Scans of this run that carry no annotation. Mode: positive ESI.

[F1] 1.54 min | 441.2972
masses: [107.965,115.081,134.083,144.078,147.074,157.083,158.965,213.085,216.104,230.114,231.116,251.140,315.154,441.298]
heights: [2.7,1.8,2.0,2.9,2.3,10.8,2.5,4.4,1.7,21.4,3.5,1.8,7.3,100.0]

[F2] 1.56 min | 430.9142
masses: [127.082,140.066,142.999,149.020,150.027,157.079,188.071,237.162,252.009,257.924,301.117,314.941,406.219,429.321]
heights: [21.9,40.5,18.1,100.0,39.0,35.7,20.0,23.3,27.6,18.1,21.9,19.0,18.6,22.9]

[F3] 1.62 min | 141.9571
masses: [95.057,97.966,98.092,101.034,104.047,105.041,112.015,113.028,115.052,116.048,117.055,117.069,118.071,119.942]
heights: [11.6,23.4,10.9,12.5,11.2,14.9,10.2,17.5,100.0,10.6,68.7,27.4,31.0,9.9]

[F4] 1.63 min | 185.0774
masses: [97.967,100.931,113.962,115.053,116.061,117.055,117.069,118.064,118.940,128.937,142.064,143.072,144.079,146.058]
heights: [29.6,8.7,6.8,65.5,9.5,23.8,7.7,100.0,6.8,7.2,25.1,49.5,19.3,22.2]

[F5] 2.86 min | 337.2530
masses: [98.056,112.085,115.084,138.127,140.080,157.104,225.171,228.180,242.195,269.204,293.216,325.902,331.908,337.251]
heights: [53.1,83.0,86.6,37.1,34.5,83.5,42.3,46.4,56.7,35.1,30.4,30.4,30.4,100.0]

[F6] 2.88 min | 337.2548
masses: [140.084,157.106,225.169,228.183,242.198,249.185,270.191,297.950,306.237,311.897,331.912,332.250,332.946,337.253]
heights: [1.0,1.1,0.9,1.5,1.5,1.0,2.8,2.8,0.9,1.4,5.6,1.1,1.1,100.0]

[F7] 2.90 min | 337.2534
masses: [112.085,115.086,157.108,183.150,242.196,253.166,254.160,307.888,318.242,325.903,326.239,331.912,332.246,337.254]
heights: [1.2,1.2,1.6,1.4,1.6,0.9,1.2,1.4,1.1,1.9,1.1,3.3,1.2,100.0]

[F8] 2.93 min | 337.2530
masses: [112.086,157.106,183.150,228.179,242.199,270.194,298.889,307.886,308.219,325.906,326.238,331.912,332.249,337.253]
heights: [1.5,1.4,1.1,1.3,1.7,2.6,1.0,1.5,1.1,2.0,1.3,5.7,2.1,100.0]

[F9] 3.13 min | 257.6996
masses: [115.052,117.056,128.061,129.068,130.064,154.063,155.072,156.080,168.068,181.076,182.084,183.091,184.094,201.102]
heights: [4.6,5.6,11.2,20.8,5.7,7.3,4.6,28.9,4.1,2.4,3.8,100.0,9.0,2.9]

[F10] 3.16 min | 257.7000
masses: [129.069,156.079,183.091,184.094,201.102]
heights: [7.5,16.0,100.0,5.0,5.4]

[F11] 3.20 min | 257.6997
masses: [117.055,128.061,129.068,130.064,143.072,154.065,155.072,156.080,168.068,181.076,182.085,183.091,184.094,201.101]
heights: [6.1,13.5,22.7,5.3,4.6,7.3,3.7,29.5,3.7,3.8,3.5,100.0,8.6,3.7]

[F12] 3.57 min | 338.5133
masses: [102.052,110.070,111.074,120.080,129.101,130.085,147.112,170.080,182.112,184.108,188.010,244.166,249.128,274.153]
heights: [11.5,100.0,6.8,17.2,32.5,6.7,16.2,6.2,7.9,13.6,6.6,34.6,6.6,6.7]

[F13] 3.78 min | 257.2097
masses: [114.090,115.093,117.056,128.061,129.068,130.064,142.084,154.064,155.058,155.073,156.080,168.069,181.078,183.092]
heights: [19.3,2.9,4.6,12.7,20.7,7.9,2.9,6.6,5.3,4.3,37.7,2.8,3.0,100.0]

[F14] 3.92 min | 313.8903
masses: [104.051,112.086,147.074,169.133,175.119,183.149,197.128,201.123,217.119,244.164,251.120,279.118,308.214,313.891]
heights: [4.5,6.0,2.8,2.8,6.4,3.9,2.9,5.6,3.0,4.0,6.7,3.8,6.2,100.0]

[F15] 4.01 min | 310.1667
masses: [104.051,105.054,120.079,129.100,130.048,130.086,132.079,147.111,206.099,217.134,244.166,245.168,251.121,279.117]
heights: [98.2,15.2,82.8,33.6,22.3,39.2,14.9,50.1,19.9,44.5,100.0,17.2,34.5,13.1]

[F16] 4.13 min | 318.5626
masses: [120.079,129.101,142.084,157.133,159.092,170.062,190.874,244.168,277.292,285.806,286.168,286.308,302.149,312.889]
heights: [37.5,52.6,38.6,40.3,36.8,37.9,49.8,48.1,54.0,100.0,49.5,84.6,41.4,37.2]

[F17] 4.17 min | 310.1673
masses: [104.051,120.079,129.101,130.085,147.112,217.133,226.155,244.165,245.128,245.150,245.168,251.121,286.164,300.170]
heights: [76.9,11.5,16.0,9.5,23.5,23.9,13.1,100.0,10.9,8.5,13.0,4.6,5.1,4.2]

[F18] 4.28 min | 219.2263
masses: [95.084,103.053,115.053,116.047,117.055,121.026,130.063,130.085,132.080,142.064,158.084,159.092,165.054,170.061]
heights: [18.4,12.7,45.0,13.9,42.5,12.4,94.0,33.0,100.0,33.1,34.2,94.1,19.7,25.8]

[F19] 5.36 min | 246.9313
masses: [95.083,109.100,120.079,124.074,129.101,130.063,195.149,205.133,233.917,238.172,240.171,242.926,243.175,246.932]
heights: [6.1,8.3,7.0,5.3,79.6,5.9,5.4,7.4,8.5,9.9,7.5,37.3,9.5,100.0]

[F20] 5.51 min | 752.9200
masses: [215.139,216.141,226.118,316.187,340.161,453.245,540.275,545.292,635.349,636.338,638.350,653.362,654.363,655.365]
heights: [100.0,14.0,9.3,14.3,19.4,21.3,6.8,6.9,11.4,9.8,14.8,81.2,24.8,6.6]

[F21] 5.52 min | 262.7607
masses: [95.084,124.074,127.085,128.060,129.068,155.076,156.079,183.092,184.094,201.101,261.138]
heights: [3.5,3.4,2.5,2.1,8.1,2.8,9.1,81.4,12.4,3.7,100.0]

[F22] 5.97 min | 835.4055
masses: [158.080,211.145,217.132,229.155,230.112,250.143,324.229,360.193,407.218,408.221,429.198,430.203,552.371,553.374]
heights: [7.2,10.2,5.0,21.5,7.7,17.2,6.4,6.5,76.1,17.6,100.0,25.3,13.2,5.8]

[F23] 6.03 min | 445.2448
masses: [136.074,155.080,159.092,189.087,217.081,217.133,229.154,235.144,245.128,263.139,286.175,383.228,384.232,399.202]
heights: [88.1,18.8,19.8,26.0,12.0,28.0,89.2,100.0,35.6,47.7,21.9,85.4,14.0,39.0]

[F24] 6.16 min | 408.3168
masses: [129.101,158.082,232.131,250.144,251.147,328.907,329.242,385.292,397.297,398.301,402.310,402.978,403.307,408.316]
heights: [9.1,5.4,4.4,23.5,4.7,4.1,2.1,2.6,5.5,2.2,2.8,4.1,2.3,100.0]

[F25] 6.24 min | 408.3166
masses: [129.100,130.065,158.081,159.092,232.133,250.143,251.146,328.907,394.709,397.297,401.294,404.312,405.203,408.316]
heights: [18.6,7.2,12.2,5.6,13.7,64.3,5.1,6.8,5.0,8.4,5.8,6.3,7.4,100.0]

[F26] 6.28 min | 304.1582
masses: [95.083,96.078,100.074,101.106,110.069,111.089,127.085,129.101,130.104,205.133,222.159,238.157,240.171,257.195]
heights: [12.6,4.7,4.6,7.8,3.5,5.4,5.3,100.0,6.3,6.6,4.0,6.4,3.4,11.7]

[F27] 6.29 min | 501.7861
masses: [136.075,185.164,213.160,214.163,217.133,229.154,244.129,245.130,286.176,376.223,383.228,384.233,399.203,501.787]
heights: [27.2,49.0,42.2,10.6,11.1,100.0,11.8,18.4,19.4,14.7,68.8,12.3,15.8,15.7]

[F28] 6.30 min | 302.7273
masses: [95.084,100.074,101.106,110.060,112.074,127.085,129.101,130.104,193.134,205.134,222.160,238.155,240.170,257.196]
heights: [11.3,6.5,6.0,5.2,4.7,6.4,100.0,5.9,4.6,5.4,6.0,7.1,4.4,10.2]

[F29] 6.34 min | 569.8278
masses: [129.101,171.149,199.145,200.143,201.125,213.161,215.138,229.155,230.113,244.130,245.111,358.195,365.220,547.287]
heights: [11.6,16.0,11.0,12.4,11.8,16.7,15.1,31.9,100.0,23.1,35.2,13.8,12.6,11.2]

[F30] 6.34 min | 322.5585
masses: [95.084,110.071,111.091,112.050,120.044,120.078,124.074,129.101,134.095,144.044,159.045,212.178,215.106,257.197]
heights: [13.2,10.7,5.3,5.5,7.3,11.0,8.1,100.0,5.3,15.6,5.5,6.1,5.3,5.4]

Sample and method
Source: Xenorhabdus
Acquired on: impact
Preparation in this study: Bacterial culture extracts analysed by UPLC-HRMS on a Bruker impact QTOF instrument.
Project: Xenorhabdus Photorhabdus GoetheUni
Tags: Xenorhabdus, Photorhabus
MassIVE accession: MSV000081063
